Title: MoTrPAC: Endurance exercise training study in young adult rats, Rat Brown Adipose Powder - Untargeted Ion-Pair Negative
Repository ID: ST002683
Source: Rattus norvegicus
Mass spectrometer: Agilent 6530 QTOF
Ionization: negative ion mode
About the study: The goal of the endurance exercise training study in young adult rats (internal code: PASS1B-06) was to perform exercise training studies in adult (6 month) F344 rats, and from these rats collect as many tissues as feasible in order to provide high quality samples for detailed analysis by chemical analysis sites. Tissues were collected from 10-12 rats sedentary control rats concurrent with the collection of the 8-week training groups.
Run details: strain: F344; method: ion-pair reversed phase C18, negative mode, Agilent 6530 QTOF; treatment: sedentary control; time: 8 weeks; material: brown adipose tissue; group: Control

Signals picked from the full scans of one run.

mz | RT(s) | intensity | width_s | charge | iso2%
1011.862 | 1025 | 3.5e3 | 11 | 1 | 49
674.496 | 1025 | 3.5e3 | 6 | - | -
1029.875 | 1025 | 2.6e3 | 9 | - | -
462.201 | 1025 | 2.4e3 | 8 | - | -
532.248 | 1025 | 2.4e3 | 8 | - | -
529.273 | 1025 | 2.1e3 | 5 | - | -
465.176 | 1026 | 8.3e3 | 8 | 1 | 41
447.270 | 1026 | 8.1e3 | 7 | 1 | -
1030.878 | 1026 | 3.1e3 | 7 | 1 | -
778.584 | 1029 | 2.1e3 | 12 | - | -
564.345 | 1030 | 4.4e3 | 5 | 1 | -
572.313 | 1030 | 3.3e3 | 8 | 1 | -
593.551 | 1030 | 2.2e3 | 6 | 1 | -
391.284 | 1031 | 8.3e3 | 7 | 1 | -
977.913 | 1031 | 5.0e3 | 6 | 1 | 54
394.257 | 1032 | 8.5e3 | 6 | 1 | -
668.403 | 1032 | 3.1e3 | 7 | - | -
763.580 | 1034 | 9.5e3 | 19 | - | -
780.557 | 1036 | 3.5e3 | 32 | - | -
383.317 | 1036 | 2.5e3 | 7 | - | -
409.312 | 1037 | 1.0e4 | 6 | 1 | -
783.547 | 1037 | 2.2e3 | 19 | - | -
1030.469 | 1038 | 2.1e3 | 5 | - | -
945.490 | 1039 | 3.8e3 | 7 | - | -
606.380 | 1040 | 7.7e3 | 6 | 1 | -
446.332 | 1040 | 3.9e3 | 6 | - | -
373.311 | 1040 | 3.7e3 | 6 | - | -
684.397 | 1041 | 7.3e3 | 6 | 1 | -
621.401 | 1041 | 4.2e3 | 9 | 1 | -
472.347 | 1044 | 4.6e3 | 7 | 1 | -
297.280 | 1046 | 1.0e4 | 7 | - | -
